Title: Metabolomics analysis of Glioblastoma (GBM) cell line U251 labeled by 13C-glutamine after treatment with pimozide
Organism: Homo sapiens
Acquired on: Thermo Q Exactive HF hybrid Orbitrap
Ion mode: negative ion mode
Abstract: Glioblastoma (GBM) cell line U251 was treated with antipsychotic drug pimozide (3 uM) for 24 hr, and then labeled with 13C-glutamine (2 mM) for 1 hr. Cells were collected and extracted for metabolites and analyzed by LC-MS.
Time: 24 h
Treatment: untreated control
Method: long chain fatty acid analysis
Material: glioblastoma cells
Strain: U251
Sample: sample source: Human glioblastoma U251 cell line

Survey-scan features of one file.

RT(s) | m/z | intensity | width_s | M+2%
570 | 357.174 | 7.1e4 | 4 | -
571 | 481.354 | 1.0e5 | 2 | -
571 | 484.049 | 5.9e4 | 4 | -
571 | 223.134 | 1.7e5 | 4 | -
571 | 685.416 | 7.2e4 | 2 | -
572 | 473.006 | 5.5e4 | 1 | -
572 | 222.114 | 2.9e5 | 4 | -
572 | 285.171 | 1.3e5 | 6 | -
572 | 497.397 | 5.7e4 | 3 | -
572 | 615.049 | 5.6e4 | 3 | -
573 | 408.253 | 2.2e5 | 4 | -
573 | 450.263 | 1.8e5 | 3 | -
573 | 249.149 | 5.8e4 | 4 | -
573 | 523.003 | 5.5e4 | 2 | -
573 | 249.162 | 2.9e5 | 15 | -
573 | 440.350 | 1.0e5 | 3 | -
573 | 571.167 | 7.6e4 | 4 | -
573 | 615.047 | 6.4e4 | 5 | -
574 | 455.242 | 9.3e4 | 3 | -
574 | 395.300 | 6.5e4 | 4 | -
574 | 408.313 | 3.1e5 | 4 | -
574 | 510.321 | 5.4e4 | 5 | -
574 | 394.297 | 2.6e5 | 4 | -
574 | 267.160 | 1.5e5 | 4 | -
574 | 422.328 | 1.5e5 | 4 | -
574 | 299.147 | 9.9e4 | 7 | -
575 | 359.164 | 9.1e4 | 5 | -
575 | 388.308 | 5.9e4 | 2 | -
575 | 496.305 | 9.0e4 | 5 | -
575 | 374.292 | 6.1e4 | 3 | -
575 | 311.151 | 2.7e5 | 4 | -
575 | 309.153 | 1.8e5 | 6 | -
575 | 528.331 | 1.7e5 | 2 | -
575 | 454.294 | 6.7e4 | 2 | -
575 | 299.223 | 9.6e4 | 6 | -
576 | 308.162 | 2.9e5 | 4 | -
576 | 467.012 | 6.1e4 | 3 | -
576 | 471.009 | 6.5e4 | 7 | -
576 | 473.002 | 6.3e4 | 13 | -
576 | 324.172 | 2.3e5 | 3 | -
577 | 494.740 | 6.9e4 | 2 | -
577 | 569.275 | 2.9e5 | 3 | -
577 | 339.218 | 6.7e4 | 4 | -
577 | 379.216 | 6.9e4 | 5 | -
577 | 526.315 | 7.9e4 | 3 | -
577 | 372.148 | 1.2e5 | 4 | 37
578 | 413.339 | 1.4e5 | 3 | -
578 | 542.347 | 1.1e5 | 2 | -
578 | 556.363 | 7.7e4 | 3 | -
579 | 247.171 | 8.8e4 | 4 | -
579 | 495.255 | 5.6e4 | 3 | -
579 | 531.022 | 5.5e4 | 4 | -
579 | 494.253 | 2.2e5 | 5 | -
579 | 534.284 | 1.2e5 | 3 | -
579 | 569.023 | 1.0e5 | 56 | -
579 | 493.354 | 9.2e4 | 3 | -
579 | 479.337 | 8.6e4 | 3 | -
579 | 291.160 | 8.5e4 | 5 | -
579 | 225.186 | 7.7e4 | 4 | -
579 | 452.273 | 7.3e4 | 3 | -
579 | 548.299 | 8.0e4 | 3 | -
579 | 597.009 | 6.2e4 | 1 | -
579 | 565.050 | 5.5e4 | 5 | -
580 | 619.079 | 7.6e4 | 22 | -
580 | 477.359 | 8.4e4 | 3 | -
580 | 269.176 | 2.2e5 | 10 | -
580 | 281.176 | 2.3e5 | 4 | -
580 | 512.263 | 8.9e4 | 4 | -
580 | 457.252 | 7.4e4 | 3 | -
580 | 581.020 | 6.0e4 | 5 | -
581 | 309.207 | 5.7e4 | 3 | -
581 | 311.168 | 5.5e4 | 4 | -
581 | 586.317 | 1.6e5 | 3 | -
581 | 244.200 | 1.5e5 | 3 | -
581 | 359.187 | 7.2e4 | 12 | -
581 | 509.337 | 2.5e5 | 3 | -
581 | 523.352 | 1.9e5 | 2 | -
581 | 345.171 | 1.1e5 | 13 | -
581 | 600.332 | 1.0e5 | 3 | -
581 | 570.277 | 8.0e4 | 3 | -
582 | 355.194 | 1.2e5 | 5 | -
582 | 562.316 | 7.5e4 | 3 | -
582 | 510.340 | 6.8e4 | 2 | -
582 | 565.008 | 5.9e4 | 18 | -
582 | 387.173 | 5.5e4 | 8 | -
582 | 498.258 | 6.9e4 | 1 | -
583 | 279.186 | 1.3e5 | 13 | -
583 | 623.418 | 7.9e4 | 3 | -
583 | 484.305 | 6.3e4 | 2 | -
583 | 565.051 | 6.2e4 | 7 | -
583 | 609.403 | 1.1e5 | 3 | -
583 | 555.305 | 5.8e4 | 3 | -
583 | 587.284 | 5.4e4 | 3 | -
583 | 342.265 | 2.1e5 | 34 | -
583 | 770.502 | 1.3e5 | 3 | -
583 | 634.336 | 9.7e4 | 3 | -
583 | 611.031 | 7.1e4 | 22 | -
583 | 620.320 | 2.3e5 | 3 | -
583 | 606.303 | 1.4e5 | 3 | -
583 | 478.295 | 1.1e5 | 3 | -
583 | 752.533 | 8.6e4 | 3 | -
583 | 582.341 | 7.8e4 | 3 | -
583 | 535.316 | 2.2e5 | 3 | -
583 | 610.247 | 1.8e5 | 3 | -
583 | 585.329 | 1.2e5 | 11 | -
583 | 528.287 | 8.4e4 | 3 | -
584 | 643.037 | 5.6e4 | 5 | -
584 | 536.319 | 5.7e4 | 2 | -
584 | 479.298 | 5.6e4 | 3 | -
584 | 453.308 | 1.1e5 | 3 | -
584 | 676.386 | 1.0e5 | 2 | -
584 | 467.322 | 8.9e4 | 3 | -
584 | 662.370 | 1.0e5 | 3 | -
584 | 526.315 | 1.1e5 | 3 | -
584 | 629.021 | 5.9e4 | 7 | -
585 | 357.151 | 7.0e4 | 4 | -
585 | 615.048 | 6.7e4 | 11 | -
585 | 371.255 | 1.6e5 | 3 | -
585 | 555.004 | 8.1e4 | 47 | -
585 | 651.027 | 5.6e4 | 6 | -
585 | 357.228 | 5.9e4 | 4 | -
586 | 601.152 | 8.9e4 | 23 | -
586 | 465.250 | 8.8e4 | 3 | -
586 | 299.149 | 6.6e4 | 6 | -
586 | 283.192 | 6.2e4 | 10 | -
586 | 587.137 | 6.3e4 | 5 | -
586 | 315.198 | 1.7e5 | 3 | -
586 | 301.112 | 6.6e4 | 4 | -
586 | 523.313 | 5.9e4 | 2 | -
587 | 601.030 | 1.1e5 | 41 | -
587 | 572.358 | 1.0e5 | 3 | -
587 | 586.374 | 6.5e4 | 3 | -
587 | 509.168 | 6.5e4 | 28 | -
587 | 597.098 | 1.3e5 | 23 | -
587 | 521.148 | 1.2e5 | 24 | -
587 | 359.165 | 8.1e4 | 5 | -
587 | 267.196 | 1.5e5 | 4 | -
587 | 371.225 | 5.9e4 | 3 | -
588 | 239.165 | 7.2e4 | 11 | -
588 | 323.169 | 6.0e4 | 4 | -
588 | 298.275 | 5.7e4 | 2 | -
588 | 456.333 | 2.3e5 | 3 | -
588 | 254.079 | 1.1e5 | 29 | -
588 | 299.223 | 6.9e4 | 4 | -
588 | 565.008 | 6.4e4 | 2 | -
588 | 253.217 | 3.0e5 | 3 | -
588 | 579.024 | 7.8e4 | 71 | -
588 | 581.026 | 6.7e4 | 3 | -
588 | 396.312 | 6.6e4 | 2 | -
588 | 597.016 | 6.1e4 | 9 | -
588 | 452.997 | 5.8e4 | 8 | -
588 | 442.318 | 3.7e5 | 3 | -
588 | 671.387 | 1.9e5 | 3 | -
588 | 657.372 | 1.7e5 | 3 | -
588 | 593.042 | 6.1e4 | 2 | -
589 | 511.183 | 7.6e4 | 4 | -
589 | 471.009 | 6.6e4 | 6 | -
589 | 764.329 | 2.4e5 | 6 | -
589 | 457.336 | 7.4e4 | 2 | -
589 | 356.281 | 2.2e5 | 32 | -
589 | 662.468 | 1.2e5 | 2 | -
589 | 583.039 | 9.0e4 | 5 | -
589 | 610.247 | 6.4e4 | 2 | -
589 | 494.739 | 1.8e5 | 2 | -
589 | 765.326 | 1.3e5 | 5 | -
589 | 785.307 | 1.7e5 | 6 | -
589 | 385.307 | 7.4e4 | 2 | -
590 | 535.314 | 1.2e5 | 2 | -
590 | 573.181 | 1.1e5 | 4 | -
590 | 620.320 | 8.2e4 | 2 | -
590 | 295.001 | 5.5e4 | 1 | -
590 | 608.457 | 8.3e4 | 1 | -
590 | 565.051 | 7.8e4 | 1 | -
590 | 367.073 | 1.7e5 | 6 | -
590 | 565.008 | 8.0e4 | 2 | -
590 | 534.304 | 1.1e5 | 5 | -
590 | 379.216 | 8.1e4 | 3 | -
590 | 389.005 | 6.1e4 | 2 | -
591 | 555.284 | 1.8e5 | 5 | -
591 | 348.155 | 1.4e5 | 7 | -
591 | 372.989 | 6.7e4 | 4 | -
591 | 716.420 | 7.7e4 | 2 | -
591 | 216.854 | 2.8e5 | 8 | -
591 | 407.328 | 2.3e5 | 3 | -
591 | 363.124 | 1.1e5 | 6 | -
591 | 361.011 | 8.2e4 | 1 | -
591 | 381.018 | 7.6e4 | 8 | -
591 | 349.012 | 7.4e4 | 145 | -
591 | 367.001 | 6.9e4 | 95 | -
591 | 531.026 | 6.5e4 | 1 | -
591 | 363.079 | 1.3e5 | 6 | -
591 | 281.176 | 1.2e5 | 3 | -
591 | 480.246 | 8.4e4 | 3 | -
591 | 323.106 | 7.1e4 | 4 | -
591 | 483.008 | 6.6e4 | 3 | -
591 | 212.658 | 9.1e4 | 1 | -
591 | 563.026 | 7.9e4 | 2 | -
591 | 635.289 | 6.2e4 | 4 | -
592 | 295.157 | 9.4e4 | 4 | -
592 | 399.251 | 9.3e4 | 2 | -
592 | 377.161 | 6.9e4 | 2 | -
592 | 440.997 | 6.9e4 | 3 | -
592 | 331.002 | 6.2e4 | 2 | -
592 | 479.241 | 3.7e5 | 4 | -
592 | 405.066 | 1.7e5 | 11 | -
592 | 441.111 | 8.3e4 | 2 | -
592 | 427.095 | 7.1e4 | 3 | -
592 | 327.218 | 7.9e4 | 3 | -
592 | 760.408 | 5.9e4 | 3 | -
592 | 217.854 | 6.8e4 | 2 | -
592 | 431.096 | 1.6e5 | 6 | -
593 | 415.139 | 1.1e5 | 10 | -
593 | 319.195 | 9.3e4 | 4 | -
593 | 402.999 | 6.0e4 | 1 | -
593 | 401.124 | 8.5e4 | 2 | -
593 | 477.359 | 6.5e4 | 2 | -
593 | 523.263 | 6.2e4 | 1 | -
593 | 599.020 | 6.1e4 | 1 | -
593 | 389.005 | 6.3e4 | 3 | -
593 | 256.986 | 5.5e4 | 3 | -
593 | 456.333 | 9.7e4 | 3 | -
593 | 483.046 | 5.9e4 | 2 | -
593 | 283.191 | 1.0e5 | 4 | -
593 | 662.470 | 5.5e4 | 2 | -
593 | 455.014 | 1.1e5 | 38 | -
593 | 628.384 | 1.1e5 | 2 | -
593 | 342.302 | 8.5e4 | 3 | -
594 | 614.370 | 1.3e5 | 3 | -
594 | 431.015 | 5.4e4 | 1 | -
594 | 397.188 | 8.5e4 | 3 | -
594 | 334.206 | 2.9e5 | 4 | -
594 | 237.150 | 2.8e5 | 3 | -
594 | 610.247 | 9.5e4 | 2 | -
594 | 435.007 | 9.1e4 | 1 | -
594 | 634.336 | 5.7e4 | 2 | -
594 | 620.320 | 1.1e5 | 3 | -
594 | 579.025 | 8.1e4 | 2 | -
594 | 600.390 | 6.7e4 | 1 | -
594 | 392.996 | 6.2e4 | 2 | -
594 | 494.739 | 1.3e5 | 2 | -
594 | 452.996 | 6.6e4 | 5 | -
594 | 529.026 | 6.0e4 | 3 | -
595 | 599.386 | 2.1e5 | 3 | -
595 | 535.316 | 1.4e5 | 3 | -
595 | 478.294 | 9.1e4 | 2 | -
595 | 606.303 | 6.3e4 | 3 | -
595 | 499.019 | 5.8e4 | 1 | -
595 | 661.029 | 5.7e4 | 1 | -
595 | 429.080 | 2.9e5 | 6 | -
595 | 241.181 | 2.4e5 | 4 | -
595 | 573.174 | 9.8e4 | 4 | -
595 | 423.007 | 9.7e4 | 33 | -
595 | 399.007 | 7.4e4 | 18 | -
595 | 351.181 | 1.0e5 | 4 | -
595 | 505.009 | 9.2e4 | 48 | -
595 | 697.368 | 6.6e4 | 2 | -
595 | 615.048 | 6.3e4 | 7 | -
595 | 540.326 | 3.3e5 | 4 | -
596 | 408.258 | 3.4e5 | 3 | -
596 | 711.382 | 6.9e4 | 2 | -
596 | 335.187 | 6.1e4 | 14 | -
596 | 526.315 | 3.5e5 | 3 | -
596 | 314.080 | 1.4e5 | 4 | -
596 | 549.017 | 5.5e4 | 2 | -
596 | 746.467 | 5.5e4 | 2 | -
596 | 350.126 | 1.9e5 | 12 | -
597 | 315.076 | 7.8e4 | 3 | -
597 | 329.233 | 7.8e4 | 5 | -
597 | 529.028 | 5.8e4 | 16 | -
598 | 609.138 | 1.3e5 | 4 | -
598 | 239.165 | 7.2e4 | 6 | -
598 | 455.242 | 2.0e5 | 3 | -
598 | 456.334 | 1.1e5 | 3 | -
599 | 300.218 | 7.7e4 | 4 | -
599 | 573.271 | 7.1e4 | 3 | -
599 | 476.279 | 9.8e4 | 3 | -
599 | 717.424 | 5.8e4 | 3 | -
600 | 559.256 | 7.8e4 | 3 | -
600 | 267.157 | 5.5e4 | 3 | -
600 | 395.328 | 7.7e4 | 2 | -
600 | 242.071 | 6.6e4 | 13 | -
600 | 263.958 | 5.6e4 | 28 | -
600 | 381.229 | 9.4e4 | 4 | -
600 | 484.155 | 1.1e5 | 20 | -
600 | 279.162 | 1.0e5 | 4 | -
600 | 495.152 | 6.6e4 | 22 | -
600 | 223.134 | 6.1e4 | 16 | -
600 | 505.135 | 5.8e4 | 14 | -
600 | 282.208 | 7.9e4 | 3 | -
600 | 571.279 | 5.9e4 | 3 | -
601 | 555.309 | 1.5e5 | 4 | -
601 | 328.250 | 5.8e4 | 3 | -
601 | 197.119 | 1.5e5 | 4 | -
601 | 355.196 | 1.0e5 | 4 | -
601 | 409.262 | 7.4e4 | 3 | -
601 | 359.170 | 6.2e4 | 5 | -
602 | 408.259 | 2.6e5 | 3 | -
602 | 524.337 | 7.8e4 | 3 | -
602 | 322.166 | 3.6e5 | 3 | -
602 | 593.274 | 1.3e5 | 4 | -
603 | 565.334 | 5.5e4 | 6 | -
603 | 431.328 | 2.9e5 | 3 | -
603 | 578.347 | 1.3e5 | 3 | -
603 | 564.332 | 1.7e5 | 6 | -
603 | 450.263 | 8.8e4 | 3 | -
603 | 490.331 | 7.3e4 | 3 | -
603 | 476.315 | 1.2e5 | 3 | -
603 | 374.140 | 8.0e4 | 4 | -
604 | 615.048 | 5.8e4 | 5 | -
604 | 509.297 | 2.5e5 | 3 | -
604 | 523.313 | 2.3e5 | 3 | -
604 | 253.181 | 2.1e5 | 4 | -
605 | 531.025 | 5.7e4 | 27 | -
605 | 390.323 | 8.8e4 | 3 | -
605 | 404.339 | 6.0e4 | 3 | -
605 | 346.260 | 1.5e5 | 3 | -
605 | 332.245 | 1.3e5 | 3 | -
605 | 269.176 | 6.6e4 | 4 | -
606 | 455.329 | 1.2e5 | 3 | -
606 | 283.192 | 1.5e5 | 6 | -
606 | 520.153 | 2.1e5 | 25 | -
606 | 597.099 | 7.8e4 | 23 | -
607 | 273.092 | 3.3e5 | 3 | -
607 | 615.055 | 7.2e4 | 2 | -
607 | 542.346 | 5.5e4 | 3 | -
607 | 422.268 | 1.9e5 | 3 | -
607 | 323.169 | 1.4e5 | 17 | -
607 | 521.147 | 1.0e5 | 24 | -
607 | 337.203 | 8.9e4 | 6 | -
607 | 553.369 | 1.9e5 | 2 | -
607 | 488.895 | 6.4e4 | 4 | -
607 | 428.874 | 1.8e5 | 4 | -
607 | 490.893 | 5.7e4 | 3 | -
607 | 478.875 | 5.5e4 | 3 | -
607 | 567.380 | 1.6e5 | 2 | -
607 | 430.872 | 1.5e5 | 4 | -
607 | 476.877 | 1.1e5 | 4 | -
607 | 318.905 | 5.5e4 | 3 | -
607 | 552.331 | 3.5e5 | 3 | -
607 | 474.880 | 1.4e5 | 4 | -
607 | 432.868 | 6.0e4 | 4 | -
607 | 472.883 | 7.1e4 | 4 | -
607 | 619.076 | 6.0e4 | 13 | -
608 | 229.181 | 1.6e5 | 4 | -
608 | 426.877 | 9.2e4 | 4 | -
608 | 339.218 | 2.1e5 | 5 | -
608 | 601.153 | 6.8e4 | 13 | -
608 | 283.228 | 5.7e4 | 4 | -
608 | 665.044 | 5.8e4 | 13 | -
609 | 524.336 | 3.1e5 | 3 | -
609 | 643.035 | 6.3e4 | 42 | -
609 | 625.134 | 7.8e4 | 5 | -
609 | 321.174 | 6.6e4 | 5 | -
609 | 511.323 | 1.2e5 | 3 | -
610 | 568.266 | 2.1e5 | 3 | -
610 | 600.204 | 1.5e5 | 3 | -
610 | 489.301 | 1.6e5 | 3 | -
610 | 622.375 | 7.4e4 | 2 | -
610 | 357.192 | 6.2e4 | 4 | -
610 | 447.300 | 2.6e5 | 3 | -
610 | 582.284 | 1.5e5 | 3 | -
610 | 505.296 | 6.8e4 | 4 | -
610 | 374.140 | 6.1e4 | 4 | -
611 | 496.412 | 1.0e5 | 3 | -
611 | 357.150 | 1.4e5 | 4 | -
611 | 340.250 | 1.3e5 | 23 | -
611 | 483.254 | 5.8e4 | 3 | -
611 | 451.316 | 6.7e4 | 2 | -
611 | 597.305 | 3.3e5 | 3 | 9
611 | 257.212 | 1.4e5 | 3 | -
611 | 440.248 | 5.5e4 | 2 | -
612 | 283.155 | 7.8e4 | 5 | -
612 | 247.171 | 2.1e5 | 32 | -
612 | 566.348 | 8.5e4 | 3 | -
612 | 390.171 | 7.7e4 | 4 | -
612 | 624.206 | 6.5e4 | 3 | -
612 | 407.302 | 8.6e4 | 3 | -
612 | 597.009 | 6.1e4 | 1 | -
612 | 388.156 | 5.6e4 | 3 | -
612 | 499.018 | 5.6e4 | 3 | -
612 | 467.244 | 8.6e4 | 4 | -
612 | 606.283 | 8.2e4 | 3 | -
612 | 615.051 | 6.6e4 | 2 | -
612 | 453.228 | 1.1e5 | 4 | -
612 | 592.268 | 9.2e4 | 3 | -
613 | 354.266 | 1.4e5 | 23 | -
613 | 519.746 | 9.4e4 | 3 | -
613 | 508.342 | 7.1e4 | 3 | -
613 | 607.284 | 5.6e4 | 3 | -
613 | 660.261 | 5.7e4 | 2 | -
613 | 665.041 | 5.6e4 | 2 | -
613 | 493.258 | 5.5e4 | 2 | -
613 | 468.275 | 1.5e5 | 3 | -
613 | 254.080 | 8.3e4 | 43 | -
613 | 670.335 | 6.4e4 | 3 | -
614 | 629.018 | 5.9e4 | 21 | -
614 | 595.288 | 1.7e5 | 9 | -
614 | 524.334 | 1.6e5 | 3 | -
614 | 295.155 | 1.4e5 | 5 | -
614 | 511.324 | 7.6e4 | 3 | -
